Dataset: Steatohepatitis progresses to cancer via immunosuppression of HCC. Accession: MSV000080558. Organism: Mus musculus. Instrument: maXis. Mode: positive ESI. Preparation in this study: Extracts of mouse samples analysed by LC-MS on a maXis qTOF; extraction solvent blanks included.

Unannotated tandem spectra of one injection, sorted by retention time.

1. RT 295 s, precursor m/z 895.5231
strong (>30%): 355.2616 373.2721 389.2690 371.2589 407.2778
medium (5-30%): 353.2461 374.2777 356.2662 797.5605 798.5637 391.2822 387.2561 405.2695 372.2631 335.2367 245.1536 390.2714 351.2284 799.5712 895.5229
weak (<5%): 369.2415

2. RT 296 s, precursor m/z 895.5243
strong (>30%): 373.2730 355.2634 407.2800 371.2553
medium (5-30%): 389.2690 374.2729 356.2650 405.2609 353.2508 797.5574 387.2519 408.2807 351.2364 391.2764 372.2618 798.5662 369.2468 390.2722 796.5447 406.2693 795.5329 159.1167 375.2771 335.2302 392.2867 187.1462 319.2440 800.5772
weak (<5%): 354.2462 199.1446 313.2145 245.1568 227.1792 403.2515 337.2503 782.5623

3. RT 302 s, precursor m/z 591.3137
strong (>30%): 466.2317 591.3171 465.2237 589.2964 464.2205
medium (5-30%): 467.2378 299.1388 343.1604 348.2108 346.1945 373.2730 355.2591 303.1706 347.1898 468.2333 588.2877 345.1862 344.1743 550.3218 180.0999 331.1693 370.2043 273.1210 333.1929 421.2473 300.2113 405.2054 344.2097 413.2693 545.7881 133.0366 241.1997 300.1534 81.0497 226.9500 255.1467

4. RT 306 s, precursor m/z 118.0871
strong (>30%): 118.0857
medium (5-30%): 103.0186 95.0187

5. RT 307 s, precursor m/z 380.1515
strong (>30%): 162.0225 130.0485
medium (5-30%): 233.0973 380.1558 313.2088 199.1123 200.1119 126.1255 177.0386 116.0095 123.1107 83.0119 207.1913 113.0622 179.0706 265.2038 365.1586 151.0937 294.9505 167.1404 282.1387 187.1351 231.0832 334.1804 363.1550 156.1066 213.1572 278.1248 317.1697 365.2891 239.1791 253.9761 279.2304 281.1497 184.0847 363.1041

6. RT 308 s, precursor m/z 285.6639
strong (>30%): 260.1473 251.1406 272.1558 224.1252 242.1360 263.1497 233.1295
medium (5-30%): 215.1143 269.1049 251.0938 206.1159 117.0737 169.0569 196.0973 197.1080 215.2666 254.1447 217.0738 229.0901 161.1319 257.1063 95.0914 202.1129 271.2725 277.2195 224.0524 186.0507 119.0905 232.1156 257.2440 243.1401 144.0605 209.1241 245.1396 253.1364 266.8822

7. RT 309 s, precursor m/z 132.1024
strong (>30%): 86.0989 132.1030

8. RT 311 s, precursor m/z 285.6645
strong (>30%): 224.1262 272.1542 242.1340 233.1306 260.1460 215.1183 251.1434
medium (5-30%): 206.1141 263.1479 95.0869 254.1444 251.0959 178.0947 269.1062 211.1151 175.0287 236.1367 200.1143 105.0677 234.1345 271.1201 279.1248 121.0467 210.1321 225.1231 209.1210 196.0917 232.1251 253.8618 257.1010 156.0782 158.0693 274.1605 161.0889 162.1316 177.0810

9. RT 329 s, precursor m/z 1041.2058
strong (>30%): 632.4122 632.9135 836.5568
medium (5-30%): 837.0627 633.4164 355.2622 837.5653 633.9198 447.2408 838.0627 836.0549 631.9091 855.5369 429.2263 835.5496
weak (<5%): 634.9278 356.2645 634.4158 465.2501 634.8740

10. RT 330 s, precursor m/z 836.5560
strong (>30%): 431.2762 429.2599
medium (5-30%): 632.4129 632.9138 432.2786 430.2631 633.4212 631.4061 447.2433 373.2739 355.2623 836.5569
weak (<5%): 631.9059

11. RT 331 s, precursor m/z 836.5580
strong (>30%): 431.2769 429.2598
medium (5-30%): 432.2787 632.4127 632.9145 430.2646 631.4033 355.2607 631.9043 633.4125 447.2394 373.2717
weak (<5%): 426.3175 407.2765

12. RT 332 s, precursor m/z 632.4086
strong (>30%): 632.4116 630.9028 630.3893 447.2383
medium (5-30%): 356.2624 463.2410 355.2649 465.2546 428.2627 463.2056 445.2338 374.2721 629.9044 429.2290 213.1583 217.1878 417.2349 430.2358 614.9046 399.2377 431.2722 255.2090 448.2449 539.2528 159.1182 469.9246 289.2148 411.2177 417.7704 605.4335 494.7758 366.2100 427.7195 591.3453 629.3443 185.0983
